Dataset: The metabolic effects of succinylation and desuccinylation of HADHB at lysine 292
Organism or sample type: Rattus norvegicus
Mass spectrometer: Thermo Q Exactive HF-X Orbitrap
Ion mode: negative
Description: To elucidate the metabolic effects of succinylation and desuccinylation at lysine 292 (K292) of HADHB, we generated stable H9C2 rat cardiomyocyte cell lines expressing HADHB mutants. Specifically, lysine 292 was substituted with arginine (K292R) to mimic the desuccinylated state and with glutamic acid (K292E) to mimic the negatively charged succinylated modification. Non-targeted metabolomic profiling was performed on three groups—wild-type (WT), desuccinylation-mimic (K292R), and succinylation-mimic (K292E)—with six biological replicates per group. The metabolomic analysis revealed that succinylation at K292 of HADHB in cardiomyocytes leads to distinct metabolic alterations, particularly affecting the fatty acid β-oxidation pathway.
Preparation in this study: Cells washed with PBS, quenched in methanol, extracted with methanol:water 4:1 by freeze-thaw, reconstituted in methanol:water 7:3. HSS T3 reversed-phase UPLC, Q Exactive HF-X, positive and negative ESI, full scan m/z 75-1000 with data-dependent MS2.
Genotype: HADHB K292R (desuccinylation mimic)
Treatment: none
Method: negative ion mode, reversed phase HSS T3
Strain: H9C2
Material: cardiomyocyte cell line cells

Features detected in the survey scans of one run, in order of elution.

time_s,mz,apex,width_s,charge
421,379.215,7.1e5,11,-
421,94.980,3.1e6,10,-
421,129.018,3.0e6,34,-
421,329.269,2.8e6,4,-
421,350.896,2.4e6,17,-
421,369.195,2.3e6,5,-
421,466.295,2.1e6,6,-
421,407.255,1.7e6,8,-
421,285.116,1.7e6,17,-
421,352.893,1.0e6,22,-
421,361.202,1.0e6,7,-
421,122.975,9.1e5,6,-
421,357.302,8.4e5,5,-
421,80.964,7.7e5,10,-
421,155.865,7.6e5,7,-
421,435.287,6.0e5,6,-
422,243.195,4.1e6,5,-
422,107.984,3.6e6,9,-
422,109.982,1.5e6,8,-
422,487.123,1.4e6,2,-
423,132.899,6.6e6,11,-
423,167.037,5.4e6,4,-
423,137.891,4.6e6,12,-
423,423.073,3.8e6,4,-
423,205.160,2.1e6,4,-
423,160.936,2.0e6,13,-
423,305.177,1.5e6,9,-
423,375.037,1.3e6,10,-
423,316.935,1.2e6,25,-
423,150.008,1.1e6,3,-
423,113.023,7.7e5,10,-
423,154.965,7.2e5,4,-
423,174.040,5.2e5,4,-
423,225.062,3.4e6,3,-
423,425.069,1.8e6,3,-
423,183.004,1.6e6,14,-
423,139.944,1.0e6,16,-
423,138.889,1.0e6,16,-
423,114.948,8.2e5,10,-
423,317.178,7.1e5,8,-
423,387.096,7.1e5,5,-
423,251.129,5.1e5,3,-
424,156.943,3.3e6,18,-
424,121.051,2.0e6,10,-
424,311.202,1.6e6,3,-
424,528.028,1.5e6,7,-
424,433.072,9.0e5,7,-
424,85.003,8.8e5,6,-
424,95.024,7.8e5,7,-
424,127.017,7.6e5,19,-
425,257.211,2.2e6,13,-
425,529.026,1.0e6,8,-
425,651.084,7.5e5,5,-
425,602.051,6.2e5,8,-
425,279.089,5.7e5,8,-
425,197.020,5.4e5,11,-
426,213.186,5.4e6,16,-
426,384.275,1.6e6,4,-
426,114.055,1.3e6,7,-
426,143.034,1.3e6,24,-
426,649.091,9.3e5,7,-
426,144.991,8.2e5,25,-
426,179.056,6.6e5,7,-
426,336.130,5.9e5,7,-
426,423.194,5.1e5,11,-
427,337.143,4.9e6,3,-
427,263.164,3.8e6,4,-
427,477.343,1.7e6,3,-
427,431.031,1.5e6,7,-
427,559.036,1.3e6,12,-
427,390.268,1.2e6,13,-
427,201.956,9.6e5,12,-
427,561.034,8.4e5,9,-
427,160.943,6.1e5,13,-
427,361.187,3.4e6,4,-
427,363.221,1.8e6,13,1
427,382.904,1.6e6,7,-
427,339.141,1.5e6,4,-
427,446.996,1.3e6,10,-
427,465.292,1.2e6,7,-
427,505.050,1.1e6,10,1
427,406.948,9.1e5,4,-
427,560.037,8.9e5,6,-
427,157.122,6.6e5,8,-
427,453.296,6.3e5,4,-
427,282.994,5.5e5,13,-
428,413.035,2.3e6,10,-
428,348.219,2.1e6,11,-
428,135.970,2.1e6,23,-
428,411.040,1.8e6,10,-
428,377.079,1.3e6,12,-
428,357.222,1.2e6,5,-
428,379.076,1.1e6,9,-
428,389.140,1.0e6,3,-
428,307.122,1.0e6,6,-
428,645.132,1.0e6,5,-
428,323.169,8.8e5,13,-
428,371.064,7.6e5,7,-
428,336.240,7.6e5,4,-
428,421.308,7.4e5,5,-
428,380.909,6.4e5,4,-
428,691.103,6.3e5,10,-
428,386.898,6.1e5,7,-
428,556.279,5.9e5,10,-
428,77.791,5.4e5,14,-
429,130.040,6.2e6,5,-
429,92.024,5.0e6,8,-
429,133.051,4.7e6,9,-
429,157.051,4.3e6,3,-
429,172.062,3.6e6,7,-
429,120.056,3.3e6,9,-
429,132.055,3.0e6,10,-
429,118.040,2.9e6,9,-
429,186.077,2.8e6,7,-
429,90.009,2.7e6,6,-
429,163.061,2.7e6,13,-
429,171.066,2.7e6,7,-
429,116.024,2.6e6,5,-
429,134.035,2.4e6,8,-
429,122.035,2.2e6,7,-
429,159.066,2.0e6,4,-
429,360.220,1.9e6,12,-
429,93.008,1.8e6,9,-
429,108.019,1.6e6,6,-
429,198.078,1.6e6,7,-
429,411.230,1.5e6,7,-
429,225.089,1.5e6,7,-
429,158.046,1.2e6,5,-
429,433.010,9.3e5,3,-
429,415.034,8.9e5,10,-
429,408.947,7.4e5,6,-
429,647.125,7.3e5,6,-
429,388.154,6.5e5,6,-
429,372.988,5.7e5,7,-
429,445.001,5.6e5,10,-
429,187.061,5.3e5,13,-
429,449.056,1.7e6,10,-
429,271.209,1.5e6,6,-
429,345.243,1.4e6,3,-
429,307.194,8.2e5,10,-
430,439.337,6.8e6,4,-
430,84.008,4.1e6,10,-
430,415.293,3.7e6,4,-
430,335.237,3.1e6,6,-
430,384.903,1.5e6,7,-
430,425.320,1.3e6,4,-
430,417.287,1.2e6,4,-
430,426.325,9.5e5,4,-
430,418.298,8.2e5,6,-
430,384.185,6.4e5,4,-
430,348.943,5.7e5,3,-
430,420.859,5.4e5,11,-
430,369.199,5.0e5,4,-
431,440.342,4.1e6,4,1
431,225.185,3.1e6,6,-
431,573.087,2.5e6,5,1
431,416.299,2.2e6,3,-
431,760.643,1.8e6,3,1
431,555.272,1.6e6,14,-
431,759.640,1.5e6,3,-
431,531.274,9.2e5,13,-
431,418.863,8.7e5,11,-
431,378.308,7.4e5,4,-
432,281.122,1.5e6,4,-
432,450.299,1.5e6,9,-
432,507.273,1.2e6,9,1
432,342.266,1.1e6,5,-
432,413.140,1.1e6,16,-
432,795.522,1.0e6,18,-
432,358.250,9.5e5,3,-
432,775.547,7.9e5,13,-
432,374.238,6.8e5,11,-
432,362.959,6.5e5,7,-
432,241.038,5.9e5,3,-
432,237.186,5.4e5,7,-
432,333.220,3.3e6,6,1
432,396.920,1.5e6,11,-
432,386.235,1.1e6,10,-
432,410.238,6.2e5,8,-
433,543.295,3.2e6,4,1
433,400.913,7.7e5,11,-
433,167.070,5.4e5,3,-
434,337.214,8.7e5,6,-
435,145.051,6.8e6,2,-
435,83.024,6.7e6,3,-
435,131.035,4.0e6,3,-
435,579.256,2.2e6,4,-
435,214.190,1.2e6,5,-
435,394.923,6.2e5,11,-
435,265.132,5.4e5,13,-
436,437.244,3.9e6,3,1
436,483.040,2.1e6,8,1
436,398.917,1.5e6,11,-
436,313.275,1.2e6,8,-
436,599.497,1.0e6,11,1
436,434.875,8.8e5,10,-
436,321.174,8.4e5,10,-
436,416.864,8.2e5,10,-
436,267.196,7.3e5,4,-
436,368.279,7.1e5,5,-
